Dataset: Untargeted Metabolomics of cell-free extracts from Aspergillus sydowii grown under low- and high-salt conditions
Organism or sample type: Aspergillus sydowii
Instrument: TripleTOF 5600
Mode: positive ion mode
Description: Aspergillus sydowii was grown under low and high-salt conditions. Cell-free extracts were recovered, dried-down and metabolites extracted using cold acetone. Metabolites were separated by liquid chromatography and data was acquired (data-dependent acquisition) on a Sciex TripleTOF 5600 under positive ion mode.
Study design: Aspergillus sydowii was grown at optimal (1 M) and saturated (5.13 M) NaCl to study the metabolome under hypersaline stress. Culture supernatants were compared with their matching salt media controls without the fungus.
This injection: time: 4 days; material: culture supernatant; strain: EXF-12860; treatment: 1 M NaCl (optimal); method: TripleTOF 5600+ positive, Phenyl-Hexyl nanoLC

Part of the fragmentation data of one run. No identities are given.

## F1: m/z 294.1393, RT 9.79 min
86.098=0.051;
116.072=0.073;
129.103=0.057;
131.991=0.078;
132.100=0.042;
143.986=0.044;
158.974=0.312;
159.941=0.052;
160.993=0.035;
163.045=0.116;
172.994=0.048;
175.118=0.048;
175.978=0.133;
182.079=0.064;
188.012=0.359;
188.983=0.037;
190.979=0.063;
205.975=0.039;
205.999=0.059;
206.021=0.115;
210.112=0.092;
248.021=0.057;
248.057=0.057;
248.113=0.043;
248.128=0.207;
266.114=0.044;
284.129=0.122;
294.135=1.000

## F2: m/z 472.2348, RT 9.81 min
86.061=0.057;
171.076=0.227;
173.095=0.089;
189.086=1.000;
190.089=0.124;
242.116=0.045;
244.094=0.062;
256.164=0.085;
283.176=0.071;
284.162=0.392;
286.142=0.043;
301.114=0.080;
302.174=0.077;
313.149=0.046;
316.125=0.038;
326.145=0.049;
344.160=0.088;
353.144=0.038;
354.139=0.075;
371.162=0.086;
372.155=0.181;
382.182=0.089;
397.212=0.038;
398.206=0.057;
410.161=0.100;
411.176=0.099;
428.179=0.055;
429.180=0.042

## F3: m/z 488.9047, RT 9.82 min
70.067=0.034;
171.077=0.091;
172.082=0.042;
189.086=0.066;
190.088=0.032;
205.083=0.046;
286.141=0.052;
318.129=0.661;
319.133=1.000;
383.195=0.036;
456.722=0.043

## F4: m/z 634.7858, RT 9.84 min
143.083=0.153;
147.077=0.073;
171.076=0.266;
172.072=0.059;
173.055=0.099;
226.111=0.091;
242.121=0.070;
260.128=1.000;
297.158=0.052;
313.157=0.053;
318.122=0.067;
318.137=0.057;
340.170=0.056;
341.139=0.056;
357.119=0.114;
428.174=0.094;
431.194=0.125;
451.192=0.256;
469.201=0.261;
474.242=0.098;
485.202=0.133;
498.190=0.135;
513.255=0.410;
540.244=0.140;
542.246=0.070;
581.261=0.145;
591.266=0.073;
617.216=0.150

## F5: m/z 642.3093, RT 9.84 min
187.107=0.207;
244.127=0.069;
268.128=0.047;
286.137=0.049;
357.178=1.000;
399.197=0.034;
456.202=0.107;
486.214=0.074;
570.263=0.040;
578.295=0.040;
624.273=0.042;
642.315=0.580

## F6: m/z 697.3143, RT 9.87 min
268.133=0.050;
286.137=0.252;
394.166=0.064;
412.183=0.070;
456.209=0.143;
491.231=0.058;
509.255=0.032;
543.236=0.043;
553.265=1.000;
610.291=0.051;
622.277=0.033;
679.310=0.048;
697.317=0.587

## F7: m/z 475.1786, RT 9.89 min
70.067=0.121;
171.075=0.095;
189.086=0.088;
242.153=0.078;
259.117=0.088;
271.093=0.130;
305.105=0.480;
310.099=0.118;
319.119=0.136;
320.116=0.114;
342.125=0.138;
343.169=0.197;
356.191=0.212;
362.155=0.075;
387.081=0.081;
395.651=0.109;
403.650=0.073;
404.153=0.092;
404.654=0.397;
426.655=0.154;
427.171=0.082;
437.107=0.076;
439.195=0.083;
453.192=0.200;
457.225=0.081;
466.666=0.092;
466.688=0.085;
475.184=1.000

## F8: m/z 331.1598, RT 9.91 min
61.031=0.102;
86.062=0.205;
86.099=0.256;
113.060=0.325;
143.083=0.088;
143.116=0.459;
145.094=0.157;
156.075=0.153;
171.076=0.088;
171.111=0.342;
183.112=0.088;
185.973=0.156;
188.125=0.135;
191.072=0.090;
213.103=0.239;
214.120=0.287;
224.013=0.122;
228.984=0.223;
239.090=0.101;
242.032=0.102;
243.234=0.127;
273.044=0.081;
274.116=0.081;
285.070=0.110;
285.135=0.331;
302.126=0.085;
303.114=0.256;
329.654=1.000

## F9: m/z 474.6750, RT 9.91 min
70.067=0.161;
143.078=0.112;
230.125=0.173;
271.092=0.154;
301.165=0.162;
305.107=0.199;
305.127=0.111;
311.088=0.128;
315.181=0.303;
319.118=0.754;
339.159=0.172;
340.081=0.153;
342.124=0.144;
343.164=0.182;
343.186=0.247;
356.185=0.117;
366.131=0.347;
390.159=0.184;
395.147=0.247;
396.091=0.196;
404.151=1.000;
404.654=0.341;
414.222=0.148;
442.205=0.174;
450.132=0.176;
452.685=0.132;
453.243=0.110;
453.252=0.121

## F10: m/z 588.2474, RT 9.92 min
141.064=0.253;
148.060=0.318;
159.077=0.289;
187.068=0.537;
188.104=0.269;
258.102=0.578;
300.120=0.340;
322.005=0.470;
343.161=0.242;
382.173=0.256;
383.145=0.256;
386.202=0.579;
388.182=0.516;
388.678=0.999;
388.691=0.290;
389.170=0.555;
389.184=0.387;
402.156=0.328;
412.221=0.432;
413.222=0.399;
415.140=1.000;
424.204=0.539;
430.139=0.271;
472.196=0.284;
515.183=0.297;
550.432=0.230;
552.186=0.461;
559.187=0.309

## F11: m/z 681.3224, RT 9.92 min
286.141=0.172;
396.187=0.056;
456.209=0.091;
493.239=0.066;
553.260=1.000;
610.277=0.039;
681.318=0.493

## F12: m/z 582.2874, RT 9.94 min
187.108=0.047;
189.092=0.058;
226.118=0.051;
339.176=0.033;
357.176=0.142;
396.188=0.145;
454.228=1.000;
511.248=0.045;
564.270=0.044;
582.287=0.626

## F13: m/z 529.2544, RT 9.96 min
70.067=0.072;
155.083=0.181;
159.078=0.072;
171.074=0.066;
173.093=0.058;
187.076=0.145;
187.108=1.000;
241.113=0.062;
242.120=0.052;
244.129=0.933;
268.128=0.116;
286.138=0.265;
298.138=0.099;
315.161=0.051;
343.197=0.523;
350.652=0.074;
359.669=0.050;
383.191=0.212;
394.187=0.061;
451.212=0.056;
487.213=0.088;
488.201=0.049;
493.206=0.049;
493.221=0.049;
511.191=0.070;
511.225=0.060;
511.256=0.145;
529.259=0.635

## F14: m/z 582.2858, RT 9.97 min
226.122=0.048;
268.134=0.046;
311.184=0.030;
339.166=0.073;
357.178=0.091;
396.192=0.227;
412.220=0.068;
454.226=0.917;
469.235=0.030;
493.233=0.032;
564.304=0.029;
582.289=1.000

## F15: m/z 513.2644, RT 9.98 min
116.070=0.031;
171.076=0.065;
173.091=0.074;
286.140=1.000;
357.178=0.087;
398.199=0.109;
414.195=0.037;
495.224=0.050

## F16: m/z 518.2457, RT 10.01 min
70.068=0.150;
127.092=0.114;
132.074=0.107;
171.073=0.158;
175.113=0.103;
189.087=1.000;
226.120=0.146;
276.123=0.155;
286.152=0.168;
297.129=0.141;
300.117=0.162;
329.186=0.106;
332.087=0.106;
347.699=0.174;
371.168=0.112;
373.172=0.158;
413.195=0.095;
432.729=0.299;
458.233=0.100;
467.249=0.101;
468.159=0.101;
476.714=0.102;
479.189=0.153;
495.243=0.208;
500.246=0.217;
500.763=0.104;
509.232=0.237;
518.243=0.584

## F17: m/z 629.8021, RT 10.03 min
143.118=0.251;
169.132=0.143;
171.107=0.186;
226.159=0.210;
254.147=0.463;
272.159=1.000;
303.146=0.158;
329.181=0.265;
337.177=0.247;
388.209=0.207;
395.156=0.187;
398.196=0.295;
416.197=0.148;
422.204=0.246;
458.235=0.281;
473.235=0.290;
476.196=0.198;
509.224=0.199;
527.254=0.257;
537.221=0.293;
537.253=0.352;
555.219=0.234;
555.247=0.909;
558.272=0.143;
568.272=0.147;
586.271=0.276;
586.295=0.657;
587.299=0.287

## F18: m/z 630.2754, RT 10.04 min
169.136=0.223;
197.129=0.152;
254.152=0.320;
272.160=0.822;
329.177=0.394;
337.182=0.369;
341.109=0.164;
353.168=0.161;
355.191=0.186;
365.180=0.314;
369.172=0.177;
383.188=0.193;
408.182=0.146;
413.179=0.268;
416.203=0.134;
422.208=0.223;
422.696=0.203;
457.210=0.204;
458.209=0.162;
509.240=0.208;
527.224=0.151;
537.232=0.519;
555.238=0.814;
586.281=0.406;
587.278=0.160;
587.298=0.136;
612.252=0.228;
630.270=1.000

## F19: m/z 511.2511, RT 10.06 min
70.065=0.011;
169.098=0.018;
171.076=0.031;
173.088=0.014;
183.084=0.012;
208.113=0.011;
226.120=0.054;
228.094=0.012;
254.111=0.014;
255.157=0.012;
268.118=0.012;
268.135=0.045;
286.140=0.071;
299.134=0.025;
311.165=0.051;
339.166=0.169;
341.179=0.112;
368.193=0.042;
378.176=0.039;
383.192=0.289;
396.188=0.260;
398.205=0.036;
414.195=0.012;
414.226=0.013;
440.213=0.020;
493.249=0.033;
493.258=0.026;
511.253=1.000

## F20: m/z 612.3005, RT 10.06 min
171.078=0.030;
187.108=0.061;
189.088=0.039;
256.132=0.053;
268.129=0.068;
286.140=0.323;
357.178=0.136;
426.196=0.100;
454.232=1.000;
456.209=0.665;
511.243=0.045;
594.276=0.051;
594.301=0.034;
612.305=0.677

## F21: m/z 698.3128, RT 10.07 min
189.086=0.151;
226.118=0.143;
283.143=0.082;
340.168=0.095;
380.161=0.090;
381.183=0.126;
394.150=0.052;
397.190=0.083;
398.200=0.287;
412.147=0.045;
415.189=0.060;
454.220=0.057;
455.214=0.063;
469.217=0.050;
491.202=0.087;
508.194=0.040;
508.219=0.067;
509.196=0.112;
512.242=0.108;
526.225=0.178;
538.219=0.057;
548.200=0.083;
565.233=0.180;
566.218=0.188;
583.242=0.279;
680.286=0.059;
681.296=0.050;
698.312=1.000

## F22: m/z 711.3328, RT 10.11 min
155.079=0.031;
171.075=0.020;
227.102=0.017;
250.131=0.024;
286.140=0.339;
381.184=0.026;
382.164=0.045;
408.183=0.048;
408.217=0.019;
426.199=0.239;
426.249=0.020;
454.229=0.024;
493.258=0.017;
511.244=0.022;
521.215=0.017;
539.249=0.043;
557.235=0.032;
618.307=0.019;
622.277=0.019;
636.302=0.019;
654.283=0.020;
675.319=0.058;
683.328=0.020;
693.271=0.015;
693.307=0.074;
693.360=0.034;
702.830=0.015;
711.327=1.000

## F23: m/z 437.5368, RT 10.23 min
70.068=0.454;
116.068=0.421;
116.075=0.177;
145.060=0.182;
155.087=0.220;
171.073=0.571;
173.090=0.437;
187.072=0.207;
189.087=0.312;
258.111=0.203;
268.139=0.165;
286.144=0.540;
288.135=0.214;
334.213=0.184;
352.152=0.189;
352.674=0.189;
363.674=0.192;
383.190=0.296;
388.847=0.348;
391.184=0.598;
399.672=0.252;
400.179=1.000;
400.675=0.336;
401.172=0.202;
416.202=0.257

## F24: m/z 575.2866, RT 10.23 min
86.057=0.114;
129.101=0.186;
145.097=0.198;
171.073=0.152;
173.089=0.189;
187.106=0.262;
189.089=0.517;
190.091=0.226;
229.117=0.124;
266.111=0.134;
286.133=0.694;
286.153=0.509;
318.128=0.280;
397.193=0.300;
444.171=0.115;
472.737=0.178;
473.229=0.461;
475.263=0.119;
489.230=0.272;
500.257=0.122;
509.218=0.154;
511.208=0.155;
511.265=0.185;
547.237=0.128;
557.255=0.178;
575.280=1.000

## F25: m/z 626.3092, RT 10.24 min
155.084=0.053;
189.087=0.085;
203.098=0.041;
226.115=0.058;
286.137=0.158;
302.132=0.102;
325.149=0.036;
359.158=0.045;
373.169=0.141;
383.185=0.087;
424.213=0.052;
424.242=0.038;
452.207=0.037;
469.739=0.056;
470.226=0.863;
487.248=0.052;
511.234=0.046;
527.250=0.185;
553.273=0.055;
554.275=0.081;
554.770=0.154;
582.300=0.051;
584.307=0.051;
596.255=0.053;
608.288=0.039;
617.282=0.050;
617.778=0.046;
626.312=1.000

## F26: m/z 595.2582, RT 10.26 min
141.068=0.080;
155.080=0.139;
159.077=0.089;
187.075=0.166;
189.091=0.139;
216.092=0.089;
244.082=0.111;
269.008=0.100;
281.053=0.232;
286.150=0.086;
309.141=0.125;
328.102=0.086;
355.063=0.134;
357.079=0.300;
358.170=0.077;
380.198=0.079;
380.676=0.118;
384.155=0.119;
402.145=0.081;
402.985=0.102;
412.146=0.082;
460.232=0.174;
488.195=0.089;
511.271=0.114;
513.236=0.183;
538.239=0.094;
586.260=0.073;
595.257=1.000

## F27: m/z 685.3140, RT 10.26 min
116.074=0.032;
171.077=0.086;
173.093=0.059;
286.139=1.000;
301.110=0.042;
354.171=0.038;
355.166=0.034;
357.172=0.050;
372.194=0.051;
383.187=0.042;
400.182=0.124;
513.265=0.036;
542.256=0.035;
570.269=0.074;
665.249=0.037;
685.320=0.079

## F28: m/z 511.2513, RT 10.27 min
169.096=0.014;
171.078=0.035;
173.089=0.012;
173.096=0.009;
226.118=0.034;
244.139=0.009;
250.117=0.012;
268.131=0.059;
283.147=0.009;
286.139=0.009;
311.166=0.071;
339.170=0.153;
341.181=0.124;
367.161=0.014;
368.189=0.025;
378.166=0.011;
378.187=0.013;
396.189=0.271;
398.192=0.022;
398.214=0.023;
414.206=0.012;
493.224=0.010;
509.655=0.008;
511.247=1.000

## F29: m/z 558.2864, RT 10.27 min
146.093=0.055;
169.132=0.046;
189.086=0.434;
197.127=0.112;
200.104=0.071;
212.101=0.035;
254.147=0.071;
257.126=0.369;
268.136=0.038;
268.169=0.215;
299.171=0.134;
324.200=0.115;
325.178=0.115;
325.194=0.140;
327.175=0.054;
341.180=0.057;
342.214=1.000;
352.181=0.036;
352.215=0.056;
370.208=0.624;
370.243=0.042;
414.191=0.055;
465.242=0.033;
483.268=0.059;
516.231=0.035

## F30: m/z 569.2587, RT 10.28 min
70.068=0.054;
155.086=0.075;
171.078=0.067;
173.091=0.064;
189.085=0.148;
228.109=0.046;
284.132=0.106;
285.158=0.045;
286.137=0.357;
323.193=0.113;
325.149=0.097;
333.164=0.069;
371.201=0.073;
379.177=0.044;
383.192=1.000;
399.186=0.053;
408.191=0.099;
426.217=0.047;
436.173=0.107;
436.203=0.126;
440.212=0.528;
454.202=0.090;
479.164=0.091;
512.259=0.071;
551.170=0.044;
551.244=0.128;
551.270=0.044;
569.260=0.527

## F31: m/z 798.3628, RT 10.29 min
268.138=0.056;
286.141=0.054;
315.138=0.066;
357.182=0.068;
395.163=0.135;
399.180=0.092;
400.192=0.061;
426.192=0.074;
438.199=0.120;
454.226=0.308;
466.194=0.094;
511.262=0.113;
523.191=0.070;
543.232=0.149;
592.229=0.081;
594.283=0.072;
610.250=0.073;
612.277=0.168;
640.294=0.714;
642.271=0.249;
642.297=0.123;
642.318=0.062;
670.262=0.053;
670.336=0.089;
709.355=0.051;
780.346=0.107;
789.829=0.065;
798.367=1.000

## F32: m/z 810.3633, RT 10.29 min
357.176=0.045;
438.199=0.052;
454.230=0.562;
624.299=1.000;
810.362=0.238

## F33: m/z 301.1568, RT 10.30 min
86.095=0.150;
116.068=0.087;
116.079=0.261;
143.125=0.097;
185.107=0.440;
189.082=1.000;
190.083=0.223;
242.117=0.126;
255.055=0.129;
285.183=0.137

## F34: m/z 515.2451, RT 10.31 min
72.084=0.065;
116.073=0.185;
173.055=0.118;
173.090=0.299;
226.120=0.065;
227.104=0.184;
228.129=0.080;
244.089=0.103;
244.131=0.833;
272.124=0.576;
272.144=0.076;
273.111=0.049;
288.148=0.129;
297.171=0.091;
298.144=0.103;
301.105=0.057;
301.119=0.057;
301.146=0.080;
315.165=0.666;
325.150=0.072;
327.169=0.060;
343.165=0.768;
354.177=0.218;
354.199=0.050;
372.186=0.648;
382.170=0.259;
400.179=1.000;
446.193=0.105

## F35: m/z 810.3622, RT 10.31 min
357.181=0.045;
438.199=0.069;
454.230=0.482;
511.252=0.034;
624.298=1.000;
810.354=0.204

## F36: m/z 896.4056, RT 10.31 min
286.137=0.053;
339.165=0.017;
396.185=0.027;
429.211=0.015;
453.200=0.017;
465.205=0.019;
467.224=0.023;
483.220=0.026;
496.215=0.015;
505.199=0.015;
522.249=0.017;
540.237=0.052;
540.265=0.017;
583.271=0.022;
583.301=0.028;
593.264=0.206;
611.280=0.453;
724.309=0.025;
742.307=0.022;
742.347=0.028;
763.337=0.025;
781.357=0.034;
781.391=0.014;
878.377=0.023;
896.407=1.000

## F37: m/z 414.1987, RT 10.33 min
70.068=0.167;
86.097=0.081;
159.075=0.113;
171.074=0.084;
183.151=0.709;
187.069=0.110;
187.108=0.120;
197.128=0.079;
211.130=0.102;
211.148=0.147;
226.119=0.489;
227.105=0.063;
243.134=0.101;
244.133=0.172;
268.137=0.092;
284.142=0.085;
286.133=0.111;
286.177=1.000;
311.210=0.970;
339.201=0.602;
343.192=0.146;
343.212=0.073;
357.170=0.117;
396.176=0.172;
396.217=0.073;
397.200=0.067;
399.210=0.090;
414.202=0.086

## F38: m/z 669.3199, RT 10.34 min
116.074=0.035;
155.080=0.053;
173.090=0.075;
254.112=0.054;
270.145=1.000;
272.120=0.065;
345.141=0.068;
353.169=0.036;
353.184=0.105;
354.206=0.044;
355.078=0.036;
371.188=0.079;
372.186=0.096;
382.173=0.095;
383.202=0.089;
400.178=0.232;
426.207=0.052;
479.259=0.045;
497.231=0.072;
505.231=0.073;
513.246=0.116;
523.245=0.198;
536.240=0.065;
536.258=0.122;
541.262=0.860;
633.297=0.044;
651.292=0.176;
669.313=0.950

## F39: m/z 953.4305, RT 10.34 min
155.081=0.115;
226.108=0.092;
226.121=0.127;
286.138=0.403;
343.161=0.085;
427.203=0.048;
527.229=0.300;
527.254=0.493;
527.273=0.106;
549.255=0.108;
557.263=0.109;
584.243=0.204;
584.273=1.000;
594.263=0.112;
611.265=0.076;
632.293=0.174;
633.293=0.077;
634.308=0.155;
650.292=0.607;
651.268=0.118;
668.299=0.834;
745.912=0.126;
765.371=0.085;
779.836=0.043;
809.349=0.262;
809.370=0.087;
809.404=0.327;
935.386=0.141

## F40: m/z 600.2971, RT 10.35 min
171.075=0.145;
188.101=0.202;
189.085=0.442;
242.118=0.072;
256.163=0.134;
271.145=0.044;
284.159=0.354;
299.142=0.151;
302.167=0.053;
341.173=0.070;
341.186=0.067;
367.185=0.051;
384.221=0.771;
394.208=0.034;
412.218=1.000;
430.186=0.100;
430.209=0.068;
472.242=0.559;
525.239=0.050;
582.295=0.035;
600.295=0.137

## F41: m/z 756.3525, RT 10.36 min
187.106=0.082;
213.107=0.032;
226.113=0.049;
244.127=0.033;
283.136=0.052;
299.151=0.033;
353.149=0.048;
355.156=0.038;
366.169=0.073;
384.184=0.046;
394.168=0.036;
412.217=0.377;
442.195=0.036;
451.202=0.078;
469.217=0.075;
469.245=0.265;
495.221=0.204;
508.216=0.090;
513.215=0.060;
513.235=0.187;
524.237=0.051;
534.228=0.039;
552.247=0.350;
570.258=0.706;
720.352=0.034;
738.320=0.049;
738.348=0.109;
756.350=1.000

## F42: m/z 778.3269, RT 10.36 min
217.120=0.142;
256.133=0.064;
274.143=0.062;
286.116=0.030;
430.197=0.094;
442.229=0.068;
443.228=0.029;
449.205=0.024;
499.240=0.052;
592.287=0.059;
606.279=0.035;
610.248=0.027;
670.324=0.023;
683.330=0.030;
684.347=0.037;
688.297=0.027;
705.322=0.035;
707.311=0.044;
713.810=0.037;
714.323=0.292;
714.835=0.087;
734.287=0.023;
740.351=0.101;
741.338=0.023;
741.371=0.071;
744.302=0.047;
745.337=0.023;
778.334=1.000

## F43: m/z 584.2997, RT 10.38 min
155.081=0.090;
171.077=0.045;
189.087=0.115;
226.119=0.063;
260.123=0.042;
283.144=0.086;
286.140=1.000;
299.173=0.039;
341.181=0.063;
343.162=0.249;
351.210=0.031;
368.229=0.138;
396.224=0.109;
398.210=0.052;
412.189=0.049;
414.165=0.395;
414.202=0.115;
451.193=0.034;
469.203=0.076;
481.273=0.035;
566.305=0.032;
584.292=0.602

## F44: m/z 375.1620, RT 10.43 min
70.067=0.061;
73.048=0.061;
116.071=0.119;
136.075=0.316;
141.066=0.048;
159.076=0.115;
171.078=0.126;
173.091=0.198;
193.098=0.665;
221.087=0.072;
265.115=0.099;
268.988=0.207;
270.001=0.064;
270.993=0.507;
285.045=0.060;
286.102=0.103;
287.006=0.052;
311.091=0.045;
311.144=0.045;
311.171=0.045;
324.113=0.073;
341.016=0.050;
357.072=0.096;
357.134=0.284;
357.160=0.067;
359.072=1.000;
360.141=0.058;
368.173=0.107

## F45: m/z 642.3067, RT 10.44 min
155.083=0.095;
171.075=0.109;
189.089=0.086;
286.138=0.658;
318.132=0.055;
342.164=0.053;
343.153=0.180;
344.176=0.057;
370.158=0.066;
399.185=0.054;
423.702=0.075;
454.224=0.061;
454.245=0.065;
470.220=0.083;
470.250=0.067;
471.717=0.175;
472.221=0.659;
472.718=0.142;
500.751=0.051;
501.208=0.064;
504.742=0.103;
527.245=0.088;
556.757=0.208;
557.253=1.000;
557.750=0.280;
633.265=0.058;
640.300=0.058;
642.316=0.634

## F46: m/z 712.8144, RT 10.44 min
70.068=0.226;
171.072=0.269;
188.100=0.547;
189.082=0.248;
285.132=0.217;
286.145=0.305;
318.141=0.275;
349.172=0.240;
386.196=0.303;
387.163=0.304;
404.186=0.465;
404.204=0.465;
416.194=0.262;
430.197=0.213;
432.195=0.829;
483.215=0.537;
541.257=0.239;
574.228=0.493;
590.243=0.438;
590.274=1.000;
627.293=0.387;
628.304=0.387;
642.259=0.261;
666.331=0.199;
677.281=0.268;
677.324=0.536;
695.313=0.543;
699.312=0.340

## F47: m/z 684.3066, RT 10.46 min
70.067=0.094;
155.079=0.086;
171.080=0.123;
189.087=0.164;
203.106=0.086;
260.125=0.136;
286.137=0.085;
300.110=0.085;
326.162=0.089;
351.173=0.094;
383.184=0.078;
392.143=0.103;
396.196=0.088;
410.186=0.114;
414.200=0.234;
440.209=0.076;
514.254=0.109;
522.240=0.457;
523.230=0.082;
574.278=0.084;
584.269=0.140;
585.276=0.155;
591.294=0.122;
602.242=0.079;
663.304=0.093;
675.294=0.083;
680.295=0.201;
684.316=1.000

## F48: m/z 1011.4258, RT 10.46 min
244.132=0.082;
339.171=0.050;
357.144=0.110;
436.174=0.035;
454.190=0.179;
467.226=0.186;
543.195=0.073;
545.222=0.059;
564.237=0.034;
582.227=0.051;
622.234=0.032;
639.294=0.039;
640.263=0.383;
679.274=0.047;
750.269=0.049;
750.307=0.122;
768.269=0.033;
768.320=0.649;
769.300=0.038;
786.323=0.199;
865.348=0.080;
865.379=0.034;
883.383=1.000;
884.377=0.066;
922.364=0.042;
993.450=0.102;
993.496=0.040;
1011.440=0.899

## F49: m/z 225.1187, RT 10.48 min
86.063=0.017;
86.099=0.018;
123.004=0.105;
134.096=0.080;
140.072=0.017;
151.036=0.060;
151.120=0.036;
155.071=0.030;
155.086=0.030;
161.107=0.107;
169.091=0.021;
169.130=0.053;
179.029=0.014;
179.070=0.133;
179.118=0.074;
183.098=0.108;
183.963=0.017;
184.047=0.014;
192.982=0.029;
197.076=0.060;
197.129=0.285;
207.025=0.023;
207.075=0.023;
207.173=0.013;
209.021=0.031;
209.033=0.122;
211.010=0.017;
225.121=1.000

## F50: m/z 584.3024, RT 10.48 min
155.083=0.068;
171.075=0.040;
189.086=0.120;
226.121=0.048;
268.137=0.037;
283.135=0.047;
286.141=1.000;
301.113=0.051;
343.165=0.202;
368.227=0.093;
368.243=0.034;
396.193=0.031;
396.226=0.093;
412.230=0.051;
414.164=0.700;
566.279=0.041;
584.302=0.447

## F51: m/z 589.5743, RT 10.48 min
159.074=0.271;
171.077=0.229;
187.067=0.175;
244.151=0.158;
258.110=0.281;
302.141=0.140;
302.179=0.175;
329.214=0.183;
380.179=0.351;
380.660=0.131;
455.196=0.359;
460.238=0.317;
504.697=0.196;
504.718=0.151;
512.704=0.323;
527.552=1.000;
527.888=0.695;
528.201=0.155;
545.233=0.220
